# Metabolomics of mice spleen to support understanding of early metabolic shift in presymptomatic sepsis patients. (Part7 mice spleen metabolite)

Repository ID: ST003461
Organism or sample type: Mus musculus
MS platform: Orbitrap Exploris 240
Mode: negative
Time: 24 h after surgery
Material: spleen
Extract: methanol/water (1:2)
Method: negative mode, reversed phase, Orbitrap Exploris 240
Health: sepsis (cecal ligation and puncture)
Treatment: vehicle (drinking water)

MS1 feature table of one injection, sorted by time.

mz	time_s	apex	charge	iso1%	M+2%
101.941	176	1.7e5	-	-	-
119.908	176	1.3e5	-	-	-
101.934	176	8.7e4	-	-	-
115.921	176	7.1e4	-	-	-
228.846	176	6.6e4	-	-	-
263.071	178	2.0e5	-	-	-
511.793	179	1.5e5	-	-	-
102.934	179	8.7e4	-	-	-
465.787	179	1.2e5	1	32	-
317.126	182	8.8e4	1	24	-
304.869	183	2.3e5	-	-	-
344.031	183	1.6e5	-	-	-
334.003	183	1.4e5	1	15	27
345.039	183	8.6e4	-	-	-
68.996	184	5.6e5	-	-	-
464.113	184	2.3e5	1	22	34
217.083	184	9.9e4	-	-	-
187.861	184	7.6e4	-	-	-
339.838	184	7.3e4	-	-	-
134.865	185	3.3e5	-	-	-
160.842	185	3.0e5	-	-	-
286.026	185	2.9e5	-	-	-
162.839	185	2.8e5	1	4	30
474.142	185	2.3e5	1	20	-
275.997	185	2.2e5	-	-	-
287.034	185	1.4e5	-	-	-
126.881	185	1.3e5	-	-	-
277.005	185	1.0e5	-	-	-
289.034	185	1.0e5	-	-	-
330.036	185	9.4e4	-	-	-
128.878	185	9.3e4	-	-	-
303.078	185	8.8e4	-	-	-
315.968	185	7.3e4	-	-	-
400.019	185	6.9e4	-	-	-
432.964	185	6.8e4	-	-	-
320.007	185	6.6e4	-	-	-
136.863	186	1.3e5	-	-	-
213.873	189	9.8e4	-	-	-
228.846	189	6.9e4	-	-	-
205.840	189	4.6e5	-	-	-
187.874	189	1.6e5	-	-	-
317.937	189	7.6e4	-	-	-
165.844	189	6.7e4	-	-	-
307.856	191	1.3e5	-	-	-
656.715	192	8.9e4	1	29	-
288.157	194	1.4e5	1	12	-
322.045	195	1.3e5	1	10	-
304.145	196	1.6e5	1	13	-
100.934	198	4.5e5	-	-	-
129.936	198	3.7e5	-	-	-
129.867	198	1.4e5	-	-	-
293.885	198	1.1e5	-	-	-
85.947	198	1.0e5	-	-	-
119.908	198	8.2e4	-	-	-
230.115	198	9.4e4	-	-	-
366.943	200	3.4e5	1	13	59
404.917	200	1.0e5	-	-	-
387.001	201	2.9e5	1	15	-
288.084	201	2.6e5	1	11	-
376.972	201	2.3e5	1	13	28
276.102	201	2.0e5	1	15	-
278.055	201	1.1e5	-	-	-
349.868	201	9.6e4	-	-	-
339.838	201	9.0e4	-	-	-
356.071	201	7.2e4	-	-	-
68.996	201	5.8e5	-	-	-
402.920	201	1.1e5	-	-	-
249.091	202	2.7e5	1	9	6
373.956	202	7.0e4	-	-	-
494.790	203	6.5e4	-	-	-
132.868	204	4.1e5	-	-	-
155.874	204	1.9e5	-	-	-
157.872	204	1.4e5	-	-	-
100.934	206	2.4e5	-	-	-
197.902	206	5.7e5	-	-	-
189.871	206	1.3e5	-	-	-
252.916	206	8.3e4	-	-	-
439.096	207	1.4e5	1	16	-
207.837	208	5.2e5	-	-	-
161.850	208	2.0e5	-	-	-
199.899	208	1.9e5	-	-	-
123.902	208	1.7e5	-	-	-
123.878	208	9.8e4	-	-	-
148.879	208	7.7e4	-	-	-
165.844	208	6.6e4	-	-	-
205.840	209	4.9e5	-	-	-
100.934	209	3.7e5	-	-	-
129.936	209	3.2e5	-	-	-
163.847	209	2.1e5	-	-	-
209.834	209	1.8e5	-	-	-
275.919	209	9.3e4	-	-	-
119.908	209	8.0e4	-	-	-
210.879	209	6.7e4	-	-	-
244.130	209	5.1e5	1	10	-
302.147	210	7.7e4	-	-	-
656.715	210	7.6e4	-	-	-
102.949	211	2.4e5	-	-	-
223.902	211	1.3e5	-	-	-
238.875	211	1.2e5	-	-	-
68.996	212	4.5e5	-	-	-
